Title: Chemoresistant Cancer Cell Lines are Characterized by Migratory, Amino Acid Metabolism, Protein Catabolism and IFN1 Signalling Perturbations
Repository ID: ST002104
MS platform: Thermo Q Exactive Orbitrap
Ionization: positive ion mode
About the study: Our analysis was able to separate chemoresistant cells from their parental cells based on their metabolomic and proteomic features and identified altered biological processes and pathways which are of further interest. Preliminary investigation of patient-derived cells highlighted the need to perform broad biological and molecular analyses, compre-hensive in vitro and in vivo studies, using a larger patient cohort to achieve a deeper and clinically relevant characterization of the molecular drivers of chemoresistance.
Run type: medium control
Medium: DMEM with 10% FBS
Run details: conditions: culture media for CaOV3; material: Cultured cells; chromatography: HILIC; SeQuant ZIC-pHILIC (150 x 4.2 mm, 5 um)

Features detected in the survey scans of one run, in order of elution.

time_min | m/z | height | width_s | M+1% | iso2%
27.51 | 222.1489 | 1.5e6 | 13 | - | -
27.51 | 365.2065 | 8.5e5 | 36 | - | -
27.53 | 100.1124 | 1.8e6 | 40 | - | -
27.53 | 470.4392 | 1.3e6 | 27 | - | -
27.53 | 361.2437 | 1.2e6 | 23 | - | -
27.54 | 462.3512 | 2.7e6 | 40 | 50 | -
27.54 | 435.3329 | 9.1e5 | 17 | - | -
27.56 | 724.5687 | 2.9e6 | 34 | - | -
27.56 | 352.2378 | 1.2e6 | 5 | - | -
27.56 | 340.2046 | 6.4e5 | 6 | - | -
27.59 | 460.2937 | 6.9e5 | 18 | - | -
27.59 | 150.1124 | 6.5e5 | 32 | - | -
27.60 | 195.1230 | 9.6e5 | 16 | - | -
27.60 | 151.0964 | 7.1e5 | 10 | - | -
27.64 | 122.0965 | 1.4e6 | 8 | - | -
27.64 | 464.3344 | 1.4e6 | 11 | - | -
27.64 | 372.2410 | 6.7e5 | 10 | - | -
27.65 | 461.8568 | 2.3e6 | 19 | - | -
27.65 | 299.2581 | 6.3e5 | 14 | - | -
27.67 | 227.6770 | 1.9e6 | 13 | - | -
27.67 | 343.3055 | 7.8e5 | 15 | - | -
27.67 | 100.1090 | 7.1e5 | 14 | - | -
27.67 | 453.0923 | 6.8e5 | 14 | - | -
27.67 | 227.0866 | 6.3e5 | 7 | - | -
27.67 | 113.5854 | 5.7e5 | 7 | - | -
27.68 | 342.2653 | 9.4e5 | 16 | - | -
27.68 | 464.8356 | 8.3e5 | 15 | - | -
27.68 | 353.2066 | 6.7e5 | 5 | - | -
27.70 | 453.2382 | 1.4e6 | 6 | - | -
27.70 | 566.4263 | 1.0e6 | 12 | - | -
27.71 | 351.2502 | 2.6e6 | 26 | 49 | -
27.73 | 340.1909 | 1.3e6 | 16 | - | -
27.73 | 340.3154 | 1.2e6 | 10 | - | -
27.73 | 227.1380 | 1.1e6 | 18 | - | -
27.73 | 277.2295 | 8.9e5 | 26 | - | -
27.73 | 273.2365 | 8.6e5 | 26 | - | -
27.73 | 313.1750 | 6.9e5 | 8 | - | -
27.73 | 340.4291 | 5.5e5 | 11 | - | -
27.74 | 151.0966 | 6.6e5 | 27 | - | -
27.76 | 679.5730 | 8.1e5 | 6 | - | -
27.76 | 180.1020 | 6.2e5 | 12 | - | -
27.77 | 331.2535 | 1.6e6 | 25 | 37 | -
27.77 | 593.6417 | 9.8e5 | 17 | - | -
27.77 | 340.8038 | 6.2e5 | 11 | - | -
27.77 | 353.2070 | 5.8e5 | 7 | - | -
27.79 | 85.0639 | 8.8e5 | 46 | - | -
27.80 | 340.2248 | 1.4e6 | 10 | - | -
27.82 | 113.0710 | 1.3e6 | 35 | - | -
27.88 | 166.0862 | 5.2e5 | 18 | - | -
27.88 | 239.1388 | 4.5e5 | 15 | - | -
27.89 | 373.2332 | 2.4e6 | 38 | 23 | -
27.94 | 502.7111 | 2.4e6 | 34 | - | -
27.94 | 144.9726 | 8.8e5 | 6 | - | -
27.94 | 257.1504 | 7.6e5 | 39 | - | -
27.94 | 591.6438 | 6.2e5 | 28 | - | -
27.94 | 178.0861 | 5.7e5 | 23 | - | -
27.96 | 500.7128 | 1.1e6 | 27 | - | -
27.96 | 123.0552 | 1.0e6 | 31 | - | -
27.97 | 106.0863 | 8.3e5 | 40 | - | -
27.99 | 504.7090 | 2.0e6 | 30 | 14 | 49
28.00 | 136.0618 | 5.4e5 | 14 | - | -
28.00 | 374.7492 | 4.7e5 | 25 | - | -
28.02 | 194.0845 | 5.6e5 | 29 | - | -
28.02 | 158.0965 | 5.0e5 | 13 | - | -
28.08 | 416.7786 | 7.6e5 | 30 | - | -
28.12 | 145.0014 | 2.9e6 | 6 | - | -
28.15 | 412.7824 | 6.0e5 | 17 | - | -
28.22 | 118.0863 | 2.6e6 | 51 | - | -
28.22 | 217.0332 | 1.5e6 | 23 | - | -
28.22 | 356.2794 | 6.9e5 | 31 | - | -
28.22 | 340.2814 | 4.9e5 | 10 | - | -
28.23 | 112.0870 | 2.8e6 | 44 | - | -
28.23 | 146.9865 | 2.2e6 | 9 | - | -
28.23 | 724.5686 | 7.8e5 | 11 | - | -
28.23 | 702.4970 | 5.5e5 | 6 | - | -
28.25 | 391.2834 | 7.1e5 | 28 | - | -
28.26 | 305.9659 | 1.0e6 | 30 | - | -
28.26 | 146.9354 | 8.6e5 | 9 | - | -
28.28 | 235.9375 | 9.0e5 | 7 | - | -
28.28 | 225.1957 | 6.5e5 | 13 | - | -
28.29 | 145.0483 | 5.1e5 | 16 | - | -
28.31 | 394.8990 | 7.9e5 | 35 | - | -
28.32 | 215.0353 | 2.8e6 | 35 | - | -
28.32 | 303.9677 | 1.3e6 | 25 | - | -
28.32 | 422.7438 | 8.5e5 | 21 | - | -
28.34 | 498.4013 | 1.4e6 | 36 | - | -
28.35 | 133.9595 | 6.4e5 | 19 | - | -
28.37 | 414.7808 | 1.2e6 | 37 | - | -
28.38 | 145.0297 | 2.7e6 | 12 | - | -
28.38 | 146.9640 | 1.9e6 | 12 | - | -
28.38 | 95.0604 | 9.4e5 | 11 | - | -
28.38 | 212.1056 | 6.5e5 | 15 | - | -
28.40 | 146.9994 | 3.3e6 | 9 | - | -
28.40 | 121.9620 | 6.1e5 | 12 | - | -
28.43 | 145.0111 | 9.3e5 | 7 | - | -
28.43 | 326.8231 | 5.2e5 | 7 | - | -
28.44 | 701.4930 | 1.9e6 | 19 | 47 | -
28.44 | 242.7916 | 6.4e5 | 18 | - | -
28.44 | 104.0705 | 5.6e5 | 27 | - | -
28.47 | 175.1191 | 8.9e5 | 25 | - | -
28.47 | 372.7509 | 7.8e5 | 25 | - | -
28.49 | 153.8592 | 9.5e5 | 25 | - | -
28.49 | 351.2500 | 8.1e5 | 16 | - | -
28.51 | 147.0034 | 3.3e6 | 8 | - | -
28.51 | 187.9989 | 5.6e5 | 6 | - | -
28.52 | 145.0081 | 2.9e6 | 12 | - | -
28.54 | 146.9355 | 1.3e6 | 16 | - | -
28.54 | 221.0343 | 7.7e5 | 18 | - | -
28.57 | 424.7412 | 6.8e5 | 13 | - | -
28.58 | 144.9170 | 8.8e5 | 27 | - | -
28.60 | 95.0604 | 6.3e5 | 5 | - | -
28.63 | 147.0000 | 2.2e6 | 12 | - | -
28.63 | 515.2651 | 1.6e6 | 36 | - | -
28.63 | 105.9492 | 6.0e5 | 7 | - | -
28.63 | 517.2639 | 5.8e5 | 6 | - | -
28.64 | 421.0546 | 1.7e6 | 21 | - | -
28.64 | 151.8615 | 1.4e6 | 7 | - | -
28.64 | 324.8655 | 8.9e5 | 14 | - | -
28.64 | 400.2438 | 6.5e5 | 6 | - | -
28.66 | 288.2533 | 7.6e5 | 15 | - | -
28.67 | 146.9321 | 2.0e6 | 59 | - | -
28.67 | 145.0493 | 8.7e5 | 17 | - | -
28.72 | 233.9384 | 1.1e6 | 7 | - | -
28.73 | 419.0561 | 1.8e6 | 61 | - | -
28.73 | 291.0953 | 1.6e6 | 47 | - | -
28.73 | 144.1028 | 1.2e6 | 16 | - | -
28.73 | 145.8696 | 1.2e6 | 13 | - | -
28.73 | 105.9574 | 9.1e5 | 27 | - | -
28.75 | 145.9903 | 8.1e5 | 17 | - | -
28.76 | 681.5166 | 1.1e6 | 5 | - | -
28.76 | 317.8435 | 9.1e5 | 15 | - | -
28.78 | 147.0284 | 2.4e6 | 32 | - | -
28.81 | 289.0968 | 2.5e6 | 47 | - | -
28.81 | 331.1268 | 1.6e6 | 32 | - | -
28.81 | 228.9108 | 1.2e6 | 40 | - | -
28.81 | 129.9579 | 1.1e6 | 47 | - | -
28.83 | 238.9145 | 2.5e6 | 118 | - | -
28.83 | 144.9570 | 2.5e6 | 8 | - | -
28.83 | 133.9596 | 1.4e6 | 58 | - | -
28.83 | 422.7436 | 1.1e6 | 9 | - | -
28.83 | 120.9823 | 8.6e5 | 37 | - | -
28.84 | 131.9615 | 2.3e6 | 57 | - | -
28.84 | 270.9022 | 1.6e6 | 49 | - | -
28.89 | 106.9569 | 1.2e6 | 37 | - | -
28.90 | 146.9996 | 3.3e6 | 9 | - | -
28.90 | 146.9640 | 3.0e6 | 18 | - | -
28.92 | 333.1247 | 6.7e5 | 5 | - | -
28.93 | 476.3292 | 1.3e6 | 32 | - | -
28.93 | 424.7413 | 9.3e5 | 15 | - | -
28.93 | 233.8824 | 8.2e5 | 9 | - | -
28.95 | 313.8468 | 1.4e6 | 36 | - | -
28.95 | 322.8671 | 1.1e6 | 68 | - | -
28.95 | 498.4014 | 8.2e5 | 26 | - | -
28.96 | 268.9042 | 1.6e6 | 46 | - | -
28.96 | 233.9538 | 1.0e6 | 9 | - | -
28.96 | 288.2535 | 9.7e5 | 8 | - | -
28.96 | 92.0584 | 7.7e5 | 64 | - | -
28.96 | 103.9678 | 7.7e5 | 15 | - | -
28.98 | 315.8451 | 2.2e6 | 35 | - | -
28.98 | 105.9575 | 9.6e5 | 21 | - | -
28.98 | 235.9526 | 9.0e5 | 9 | - | -
28.98 | 121.9619 | 8.6e5 | 16 | - | -
28.98 | 187.9990 | 7.7e5 | 8 | - | -
28.99 | 324.8655 | 1.2e6 | 18 | - | -
29.02 | 147.0289 | 2.1e6 | 8 | - | -
29.02 | 144.1028 | 1.9e6 | 13 | - | -
29.02 | 120.9821 | 6.2e5 | 15 | - | -
29.04 | 210.8986 | 1.8e6 | 60 | - | -
29.04 | 242.7923 | 8.6e5 | 4 | - | -
29.08 | 147.0255 | 2.2e6 | 75 | - | -
29.08 | 391.2836 | 7.2e5 | 8 | - | -
29.10 | 146.0822 | 8.5e5 | 8 | - | -
29.10 | 221.0343 | 6.8e5 | 15 | - | -
29.13 | 147.0043 | 3.0e6 | 10 | - | -
29.14 | 246.8761 | 2.5e6 | 77 | - | -
29.16 | 151.0321 | 9.4e5 | 15 | - | -
29.18 | 212.8970 | 1.7e6 | 46 | - | -
29.18 | 331.8131 | 1.6e6 | 45 | - | -
29.18 | 326.8635 | 1.1e6 | 20 | - | -
29.18 | 359.8350 | 1.0e6 | 23 | - | -
29.18 | 317.8434 | 9.5e5 | 26 | - | -
29.19 | 104.9588 | 2.2e6 | 45 | - | -
29.19 | 335.8087 | 1.7e6 | 36 | - | -
29.19 | 106.9569 | 1.3e6 | 44 | - | -
29.19 | 326.8231 | 8.1e5 | 15 | - | -
29.21 | 324.8653 | 1.2e6 | 10 | - | -
29.25 | 476.3287 | 1.2e6 | 14 | - | -
29.27 | 153.8591 | 9.5e5 | 25 | - | -
29.28 | 146.9333 | 1.9e6 | 50 | - | -
29.30 | 233.9611 | 8.7e5 | 5 | - | -
29.30 | 326.8283 | 7.2e5 | 7 | - | -
29.31 | 391.2836 | 7.3e5 | 24 | - | -
29.36 | 123.0550 | 8.3e5 | 7 | - | -
29.36 | 242.7922 | 7.7e5 | 21 | - | -
29.36 | 517.2631 | 7.4e5 | 10 | - | -
29.37 | 235.8682 | 7.2e5 | 7 | - | -
29.42 | 147.0286 | 1.9e6 | 57 | - | -
29.42 | 147.0057 | 1.3e6 | 7 | - | -
29.42 | 228.9111 | 6.6e5 | 8 | - | -
29.43 | 235.9370 | 1.3e6 | 8 | - | -
29.45 | 146.9356 | 1.4e6 | 21 | - | -
29.45 | 195.1227 | 6.7e5 | 9 | - | -
29.45 | 145.9903 | 6.4e5 | 34 | - | -
29.45 | 114.0914 | 5.8e5 | 4 | - | -
29.46 | 144.1030 | 1.0e6 | 10 | - | -
29.49 | 333.8110 | 2.4e6 | 98 | - | -
29.49 | 145.8692 | 1.1e6 | 10 | - | -
29.52 | 356.2789 | 6.1e5 | 7 | - | -
29.54 | 270.9020 | 9.4e5 | 23 | - | -
29.55 | 424.7417 | 1.2e6 | 73 | - | -
29.55 | 145.0113 | 1.2e6 | 9 | - | -
29.62 | 351.2499 | 1.1e6 | 23 | - | -
29.63 | 144.9527 | 1.1e6 | 6 | - | -
29.63 | 105.9574 | 7.1e5 | 24 | - | -
29.63 | 426.7392 | 6.9e5 | 17 | - | -
29.65 | 404.7775 | 7.4e5 | 13 | - | -
29.66 | 145.0074 | 2.4e6 | 10 | - | -
29.66 | 146.9558 | 2.3e6 | 15 | - | -
29.68 | 128.9533 | 8.8e5 | 22 | - | -
29.68 | 370.7528 | 8.2e5 | 15 | - | -
29.69 | 233.9601 | 1.1e6 | 7 | - | -
29.69 | 476.3286 | 9.9e5 | 25 | - | -
29.69 | 233.8755 | 8.8e5 | 10 | - | -
29.71 | 146.9610 | 3.3e6 | 13 | - | -
29.71 | 144.1036 | 7.7e5 | 6 | - | -
29.75 | 92.0585 | 6.3e5 | 23 | - | -
29.80 | 133.9595 | 8.7e5 | 36 | - | -
29.80 | 420.7461 | 7.9e5 | 30 | - | -
29.81 | 391.2838 | 7.5e5 | 5 | - | -
29.84 | 233.9389 | 1.2e6 | 16 | - | -
29.87 | 235.9220 | 1.3e6 | 5 | - | -
29.87 | 233.9241 | 1.1e6 | 5 | - | -
29.89 | 132.9645 | 8.0e5 | 24 | - | -
29.95 | 422.7438 | 1.4e6 | 42 | - | -
29.97 | 233.9241 | 1.3e6 | 9 | - | -
29.97 | 331.1265 | 9.4e5 | 19 | - | -
29.97 | 373.2330 | 6.9e5 | 11 | - | -
29.98 | 249.1843 | 5.0e5 | 6 | - | -
30.00 | 391.2840 | 6.9e5 | 7 | - | -
30.00 | 195.1230 | 5.6e5 | 8 | - | -
30.01 | 146.9604 | 3.1e6 | 15 | - | -
30.01 | 472.3766 | 6.6e5 | 15 | - | -
30.03 | 702.4960 | 9.2e5 | 8 | - | -
30.03 | 387.2481 | 6.8e5 | 25 | - | -
30.04 | 235.9220 | 1.4e6 | 8 | - | -
30.06 | 498.4011 | 7.2e5 | 13 | - | -
30.06 | 342.7768 | 4.5e5 | 7 | - | -
30.07 | 315.8450 | 9.1e5 | 10 | - | -
30.07 | 326.8231 | 8.2e5 | 48 | - | -
30.07 | 513.6753 | 7.4e5 | 8 | - | -
30.07 | 593.6423 | 6.6e5 | 5 | - | -
30.09 | 146.9998 | 2.3e6 | 11 | - | -
30.09 | 106.9569 | 8.4e5 | 26 | - | -
30.09 | 212.1056 | 6.4e5 | 6 | - | -
30.10 | 144.9564 | 1.9e6 | 9 | - | -
30.15 | 419.7731 | 9.0e5 | 14 | - | -
30.18 | 272.2329 | 7.2e5 | 10 | - | -
30.18 | 116.0707 | 5.0e5 | 8 | - | -
30.19 | 508.7066 | 6.4e5 | 10 | - | -
30.19 | 133.9596 | 6.2e5 | 16 | - | -
30.21 | 147.0045 | 1.0e6 | 17 | - | -
30.21 | 291.0952 | 6.6e5 | 19 | - | -
30.21 | 194.8942 | 5.1e5 | 9 | - | -
30.22 | 418.7771 | 6.8e5 | 35 | - | -
30.24 | 146.9608 | 1.6e6 | 14 | - | -
30.24 | 187.9989 | 6.6e5 | 5 | - | -
30.24 | 240.7938 | 6.2e5 | 32 | - | -
30.25 | 146.0817 | 4.7e5 | 5 | - | -
30.27 | 144.9663 | 3.2e6 | 13 | - | -
30.27 | 235.9221 | 1.6e6 | 9 | - | -
30.27 | 400.2438 | 9.0e5 | 48 | - | -
30.27 | 391.2839 | 8.2e5 | 27 | - | -
30.30 | 515.2659 | 8.4e5 | 14 | - | -
30.33 | 146.9350 | 1.0e6 | 71 | - | -
30.33 | 92.0582 | 6.0e5 | 16 | - | -
30.36 | 702.4959 | 5.9e5 | 10 | - | -
30.39 | 195.1228 | 6.4e5 | 31 | - | -
30.41 | 146.9577 | 1.2e6 | 12 | - | -
30.41 | 373.2331 | 6.6e5 | 26 | - | -
30.44 | 144.9378 | 2.4e6 | 20 | - | -
30.44 | 144.1038 | 8.7e5 | 17 | - | -
30.44 | 145.8684 | 8.5e5 | 7 | - | -
30.45 | 233.9240 | 1.2e6 | 21 | - | -
30.47 | 233.9389 | 1.2e6 | 33 | - | -
30.48 | 146.9921 | 3.1e6 | 23 | - | -
30.48 | 106.9569 | 5.7e5 | 7 | - | -
30.48 | 103.9504 | 4.9e5 | 8 | - | -
30.50 | 272.2328 | 6.5e5 | 11 | - | -
30.51 | 515.2656 | 8.1e5 | 26 | - | -
30.51 | 476.3290 | 6.0e5 | 5 | - | -
30.54 | 147.0043 | 1.3e6 | 5 | - | -
30.56 | 146.9584 | 2.2e6 | 5 | - | -
30.56 | 513.6745 | 9.2e5 | 11 | - | -
30.56 | 383.2174 | 8.4e5 | 64 | - | -
30.56 | 279.1590 | 4.7e5 | 9 | - | -
30.59 | 144.9654 | 2.8e6 | 15 | - | -
30.59 | 114.0914 | 5.4e5 | 16 | - | -
30.65 | 276.7277 | 6.4e5 | 6 | - | -
30.66 | 147.0286 | 1.0e6 | 57 | - | -
30.66 | 149.0230 | 5.7e5 | 14 | - | -
30.68 | 291.0950 | 6.7e5 | 14 | - | -
30.70 | 702.4977 | 5.2e5 | 12 | - | -
30.71 | 144.9755 | 3.0e6 | 5 | - | -
30.71 | 508.7062 | 7.8e5 | 14 | - | -
30.73 | 106.9570 | 6.2e5 | 15 | - | -
30.74 | 376.7477 | 4.9e5 | 19 | - | -
30.76 | 233.9240 | 9.4e5 | 10 | - | -
30.77 | 147.0032 | 1.9e6 | 11 | - | -
30.77 | 146.9623 | 1.7e6 | 27 | - | -
30.77 | 257.1496 | 7.9e5 | 51 | - | -
30.77 | 133.9596 | 6.6e5 | 7 | - | -
30.77 | 235.9322 | 6.3e5 | 9 | - | -
30.77 | 233.8753 | 5.6e5 | 6 | - | -
30.79 | 235.8729 | 5.6e5 | 6 | - | -
30.79 | 340.2814 | 5.2e5 | 6 | - | -
30.80 | 589.6454 | 5.9e5 | 13 | - | -
30.85 | 418.7765 | 6.1e5 | 15 | - | -
30.86 | 272.2331 | 6.7e5 | 10 | - | -
30.86 | 287.8147 | 5.3e5 | 21 | - | -
30.88 | 505.7126 | 6.1e5 | 27 | - | -
30.88 | 279.1591 | 5.4e5 | 17 | - | -
30.88 | 229.1811 | 5.0e5 | 5 | - | -
30.91 | 145.0265 | 2.1e6 | 20 | - | -
30.91 | 472.3761 | 8.1e5 | 11 | - | -
30.92 | 145.0073 | 1.4e6 | 11 | - | -
30.92 | 224.1279 | 4.8e5 | 13 | - | -
30.94 | 340.7818 | 5.9e5 | 16 | - | -
30.94 | 329.8448 | 5.4e5 | 9 | - | -
30.98 | 351.7515 | 7.1e5 | 12 | - | -
30.98 | 129.9579 | 6.5e5 | 20 | - | -
31.00 | 501.7162 | 4.8e5 | 8 | - | -
31.01 | 472.3755 | 8.1e5 | 6 | - | -
31.03 | 144.9631 | 3.4e6 | 8 | - | -
31.03 | 272.2331 | 6.7e5 | 5 | - | -
31.03 | 233.8749 | 5.7e5 | 8 | - | -
31.03 | 235.9450 | 5.4e5 | 13 | - | -
31.04 | 144.9664 | 3.1e6 | 28 | - | -
31.06 | 144.9171 | 6.0e5 | 26 | - | -
31.06 | 331.1270 | 5.8e5 | 14 | - | -
31.09 | 340.2813 | 5.4e5 | 11 | - | -
31.09 | 128.0708 | 5.0e5 | 6 | - | -
31.18 | 272.2331 | 5.8e5 | 14 | - | -
31.20 | 212.1055 | 6.5e5 | 36 | - | -
31.23 | 147.0040 | 9.4e5 | 11 | - | -
31.24 | 418.7771 | 6.7e5 | 14 | - | -
31.24 | 229.1815 | 5.8e5 | 23 | - | -
31.27 | 133.9597 | 6.1e5 | 9 | - | -
31.27 | 589.6450 | 6.0e5 | 18 | - | -
31.29 | 508.7062 | 7.5e5 | 57 | - | -
31.29 | 212.0846 | 5.9e5 | 45 | - | -
31.32 | 233.9240 | 9.9e5 | 11 | - | -
31.32 | 326.8232 | 6.9e5 | 46 | - | -
31.33 | 235.9377 | 9.0e5 | 5 | - | -
31.33 | 331.1268 | 7.0e5 | 7 | - | -
31.33 | 340.2812 | 6.4e5 | 22 | - | -
31.35 | 276.7275 | 6.2e5 | 51 | - | -
31.35 | 151.0966 | 5.9e5 | 49 | - | -
31.35 | 145.0141 | 5.0e5 | 8 | - | -
31.36 | 376.7472 | 5.0e5 | 7 | - | -
31.36 | 233.9526 | 4.8e5 | 8 | - | -
31.38 | 329.8449 | 5.4e5 | 18 | - | -
31.41 | 680.5691 | 5.2e5 | 25 | - | -
31.42 | 144.9597 | 3.0e6 | 21 | - | -
31.42 | 340.7821 | 6.3e5 | 34 | - | -
31.42 | 235.9522 | 5.9e5 | 14 | - | -
31.42 | 235.8669 | 5.4e5 | 7 | - | -
31.42 | 147.0058 | 4.8e5 | 12 | - | -
31.44 | 92.0583 | 4.6e5 | 46 | - | -
31.45 | 104.0706 | 6.3e5 | 23 | - | -
31.45 | 287.8145 | 4.9e5 | 20 | - | -
31.47 | 209.1647 | 5.0e5 | 8 | - | -
31.50 | 106.9570 | 5.0e5 | 33 | - | -
31.50 | 192.1386 | 5.0e5 | 15 | - | -
31.53 | 144.9664 | 2.8e6 | 9 | - | -
31.55 | 453.3176 | 5.0e5 | 6 | - | -
31.59 | 249.1844 | 5.0e5 | 12 | - | -
31.61 | 351.7518 | 6.9e5 | 25 | - | -
31.61 | 331.2539 | 5.5e5 | 24 | - | -
31.62 | 144.9559 | 1.3e6 | 10 | - | -
31.70 | 145.0045 | 2.2e6 | 6 | - | -
31.71 | 209.1650 | 4.8e5 | 6 | - | -
31.74 | 104.0705 | 6.1e5 | 14 | - | -
31.74 | 589.6450 | 6.1e5 | 15 | - | -
31.79 | 249.1845 | 6.8e5 | 6 | - | -
31.79 | 331.1268 | 4.9e5 | 11 | - | -
31.82 | 146.9997 | 1.7e6 | 9 | - | -
31.82 | 233.8692 | 6.6e5 | 7 | - | -
31.82 | 235.9521 | 5.9e5 | 5 | - | -
31.85 | 224.9141 | 5.1e5 | 7 | - | -
31.88 | 144.9597 | 3.4e6 | 8 | - | -
31.88 | 145.0073 | 1.8e6 | 5 | - | -
31.88 | 146.0814 | 5.2e5 | 8 | - | -
